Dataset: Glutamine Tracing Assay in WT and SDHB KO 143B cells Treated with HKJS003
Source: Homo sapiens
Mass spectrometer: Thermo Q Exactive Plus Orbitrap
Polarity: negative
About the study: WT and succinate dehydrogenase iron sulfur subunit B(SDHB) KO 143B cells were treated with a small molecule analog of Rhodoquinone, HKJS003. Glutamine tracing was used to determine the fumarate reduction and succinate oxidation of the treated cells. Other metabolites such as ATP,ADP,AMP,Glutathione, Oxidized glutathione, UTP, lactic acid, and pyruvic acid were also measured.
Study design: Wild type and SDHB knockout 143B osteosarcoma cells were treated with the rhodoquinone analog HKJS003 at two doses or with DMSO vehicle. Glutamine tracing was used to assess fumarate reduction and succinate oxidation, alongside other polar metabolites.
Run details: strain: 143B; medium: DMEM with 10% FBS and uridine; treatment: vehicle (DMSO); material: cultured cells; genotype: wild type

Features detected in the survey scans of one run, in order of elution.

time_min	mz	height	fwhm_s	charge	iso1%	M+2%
6.35	146.081	1.3e5	13	-	-	-
6.35	122.966	1.1e5	52	-	-	-
6.35	206.046	8.4e4	49	-	-	-
6.35	222.078	7.0e4	4	-	-	-
6.35	97.028	6.6e4	12	-	-	-
6.35	187.073	5.9e4	6	-	-	-
6.35	220.084	5.8e4	4	-	-	-
6.35	149.060	5.8e4	10	-	-	-
6.35	227.068	5.7e4	6	-	-	-
6.35	239.068	5.4e4	4	-	-	-
6.40	283.079	8.4e4	18	-	-	-
6.40	153.091	6.1e4	28	-	-	-
6.42	214.021	6.8e4	9	-	-	-
6.47	117.019	1.8e5	6	-	-	-
6.47	152.029	1.6e5	14	-	-	-
6.47	154.086	1.3e5	134	-	-	-
6.47	194.939	9.8e4	42	-	-	-
6.47	218.068	9.0e4	22	-	-	-
6.47	149.054	7.9e4	14	-	-	-
6.47	116.074	7.7e4	14	-	-	-
6.47	106.036	7.0e4	13	-	-	-
6.47	116.066	6.8e4	6	-	-	-
6.47	216.052	6.4e4	7	-	-	-
6.47	226.109	6.2e4	20	-	-	-
6.47	238.085	5.5e4	26	-	-	-
6.47	165.018	5.3e4	13	-	-	-
6.49	255.133	2.4e5	13	1	8	-
6.49	118.075	6.3e4	12	-	-	-
6.49	87.019	5.8e4	7	-	-	-
6.52	152.995	1.7e5	17	-	-	-
6.52	174.061	7.5e4	12	-	-	-
6.52	130.050	5.4e4	20	-	-	-
6.54	173.957	1.3e5	66	-	-	-
6.54	201.049	1.1e5	14	-	-	-
6.54	290.037	7.9e4	16	-	-	-
6.54	106.043	7.1e4	10	-	-	-
6.54	134.972	6.8e4	28	-	-	-
6.54	139.975	5.7e4	30	-	-	-
6.54	168.049	5.5e4	27	-	-	-
6.56	94.003	3.1e5	16	-	-	-
6.56	120.019	2.3e5	24	-	-	-
6.56	160.062	2.2e5	33	-	-	-
6.56	135.030	2.2e5	26	-	-	-
6.56	237.089	1.9e5	13	-	-	-
6.56	140.046	1.9e5	19	-	-	-
6.56	137.046	1.2e5	14	-	-	-
6.56	97.003	1.1e5	16	-	-	-
6.56	215.068	9.2e4	6	-	-	-
6.56	253.085	7.8e4	13	-	-	-
6.56	182.056	7.3e4	10	-	-	-
6.56	119.035	7.2e4	12	-	-	-
6.56	156.063	7.0e4	16	-	-	-
6.56	72.992	6.4e4	25	-	-	-
6.56	109.003	6.2e4	7	-	-	-
6.56	99.008	6.0e4	7	-	-	-
6.59	146.035	4.2e5	17	-	-	-
6.59	213.089	3.7e5	24	-	-	-
6.59	210.078	3.5e5	17	-	-	-
6.59	161.046	3.5e5	29	-	-	-
6.59	214.073	3.1e5	17	-	-	-
6.59	123.019	3.0e5	17	-	-	-
6.59	158.046	2.9e5	17	-	-	-
6.59	190.073	2.8e5	24	-	-	-
6.59	164.046	2.7e5	17	-	-	-
6.59	201.078	2.7e5	19	-	-	-
6.59	117.020	2.7e5	7	-	-	-
6.59	108.056	2.6e5	22	-	-	-
6.59	133.059	2.4e5	25	-	-	-
6.59	147.030	2.3e5	12	-	-	-
6.59	152.046	2.2e5	24	-	-	-
6.59	191.057	2.2e5	19	-	-	-
6.59	76.003	2.1e5	14	-	-	-
6.59	211.073	2.1e5	17	-	-	-
6.59	159.030	2.1e5	23	-	-	-
6.59	188.057	2.1e5	19	-	-	-
6.59	191.093	1.9e5	17	-	-	-
6.59	162.078	1.9e5	26	-	-	-
6.59	174.067	1.9e5	27	-	-	-
6.59	89.013	1.8e5	17	-	-	-
6.59	200.057	1.7e5	20	-	-	-
6.59	158.035	1.7e5	17	-	-	-
6.59	115.014	1.6e5	20	-	-	-
6.59	205.073	1.5e5	27	-	-	-
6.59	193.073	1.3e5	20	-	-	-
6.59	162.030	1.3e5	17	-	-	-
6.59	176.057	1.3e5	9	-	-	-
6.59	177.041	1.2e5	22	-	-	-
6.59	104.024	1.2e5	30	-	-	-
6.59	229.084	1.2e5	16	-	-	-
6.59	84.019	1.2e5	9	-	-	-
6.59	203.057	1.1e5	17	-	-	-
6.59	201.089	1.1e5	14	-	-	-
6.59	108.044	1.1e5	58	-	-	-
6.59	154.061	1.1e5	29	-	-	-
6.59	215.093	1.0e5	27	-	-	-
6.59	212.057	1.0e5	14	-	-	-
6.59	149.035	9.6e4	25	-	-	-
6.59	108.032	9.5e4	16	-	-	-
6.59	185.046	9.5e4	35	-	-	-
6.59	94.040	9.4e4	27	-	-	-
6.59	219.088	9.3e4	10	-	-	-
6.59	217.073	9.2e4	19	-	-	-
6.59	187.073	9.2e4	17	-	-	-
6.59	117.045	9.2e4	14	-	-	-
6.59	135.038	8.8e4	16	-	-	-
6.59	244.084	8.4e4	22	-	-	-
6.59	240.871	8.0e4	39	-	-	-
6.59	76.987	7.9e4	9	-	-	-
6.59	137.071	7.9e4	22	-	-	-
6.59	214.109	7.2e4	14	-	-	-
6.59	207.088	7.1e4	6	-	-	-
6.59	266.116	7.1e4	23	-	-	-
6.59	100.998	7.0e4	6	-	-	-
6.59	146.046	6.9e4	10	-	-	-
6.59	150.001	6.7e4	28	-	-	-
6.59	168.041	6.4e4	12	-	-	-
6.59	124.014	6.3e4	7	-	-	-
6.59	231.100	5.8e4	10	-	-	-
6.59	174.041	5.7e4	6	-	-	-
6.59	164.057	5.6e4	6	-	-	-
6.59	129.030	5.5e4	12	-	-	-
6.59	186.067	5.2e4	9	-	-	-
6.61	158.071	2.0e5	17	-	-	-
6.61	142.040	1.8e5	24	-	-	-
6.61	176.046	1.5e5	17	-	-	-
6.61	282.085	9.6e4	16	-	-	-
6.64	169.051	2.0e5	19	-	-	-
6.64	204.089	1.5e5	19	-	-	-
6.64	188.093	1.5e5	24	-	-	-
6.64	125.071	5.2e4	7	-	-	-
6.66	117.019	3.4e5	4	-	-	-
6.66	225.089	2.6e5	23	-	-	-
6.66	228.089	2.2e5	17	-	-	-
6.66	178.061	2.1e5	19	-	-	-
6.66	143.035	1.8e5	19	-	-	-
6.66	243.100	1.8e5	3	-	-	-
6.66	176.082	1.7e5	19	-	-	-
6.66	230.105	1.4e5	16	-	-	-
6.66	224.094	1.2e5	3	-	-	-
6.66	223.074	1.1e5	16	-	-	-
6.66	257.116	9.1e4	3	-	-	-
6.66	206.067	8.1e4	24	-	-	-
6.66	282.111	8.0e4	20	-	-	-
6.66	95.060	7.9e4	24	-	-	-
6.66	227.068	7.8e4	4	-	-	-
6.66	278.116	7.5e4	6	-	-	-
6.66	220.084	7.4e4	9	-	-	-
6.66	241.121	6.6e4	3	-	-	-
6.66	249.090	6.4e4	23	-	-	-
6.66	226.085	5.9e4	7	-	-	-
6.66	285.111	5.9e4	4	-	-	-
6.66	231.088	5.8e4	7	-	-	-
6.66	199.098	5.7e4	10	-	-	-
6.66	234.100	5.6e4	9	-	-	-
6.66	250.085	5.4e4	4	-	-	-
6.66	221.068	5.3e4	4	-	-	-
6.66	229.073	5.3e4	14	-	-	-
6.66	268.096	5.3e4	20	-	-	-
6.66	140.034	5.2e4	9	-	-	-
6.69	116.079	6.9e4	43	-	-	-
6.71	135.011	6.0e4	20	-	-	-
6.76	95.979	2.3e5	159	-	-	-
6.76	137.986	1.1e5	42	-	-	-
6.76	173.118	7.2e4	22	-	-	-
6.76	164.115	6.2e4	43	-	-	-
6.78	107.037	1.2e5	10	-	-	-
6.78	155.036	1.1e5	10	-	-	-
6.78	180.057	8.5e4	9	-	-	-
6.78	406.903	8.3e4	19	-	-	-
6.78	176.057	7.9e4	10	-	-	-
6.78	396.146	6.5e4	22	-	-	-
6.78	219.007	6.0e4	10	-	-	-
6.78	187.081	5.7e4	6	-	-	-
6.78	136.039	5.3e4	35	-	-	-
6.80	405.105	3.7e5	17	1	21	-
6.80	117.065	3.3e5	13	-	-	-
6.80	118.062	2.7e5	14	-	-	-
6.80	170.996	2.1e5	64	-	-	-
6.80	117.020	2.0e5	9	-	-	-
6.80	203.051	1.2e5	23	-	-	-
6.80	248.054	1.2e5	22	1	20	-
6.80	182.047	9.5e4	10	-	-	-
6.80	336.899	8.9e4	17	1	31	-
6.80	170.046	7.8e4	10	-	-	-
6.80	172.051	7.6e4	10	-	-	-
6.80	122.071	7.3e4	10	-	-	-
6.80	432.010	6.9e4	14	1	17	-
6.80	392.158	6.1e4	16	-	-	-
6.80	199.098	6.1e4	32	-	-	-
6.80	128.071	5.8e4	14	-	-	-
6.80	410.162	5.8e4	23	1	20	-
6.80	168.041	5.7e4	7	-	-	-
6.83	586.180	2.8e5	10	1	30	-
6.83	212.023	2.4e5	16	-	-	-
6.83	140.071	9.4e4	66	-	-	-
6.83	207.012	7.6e4	68	-	-	-
6.83	238.025	7.5e4	13	-	-	-
6.83	105.018	7.4e4	17	-	-	-
6.83	118.070	7.3e4	24	-	-	-
6.83	132.039	6.8e4	10	-	-	-
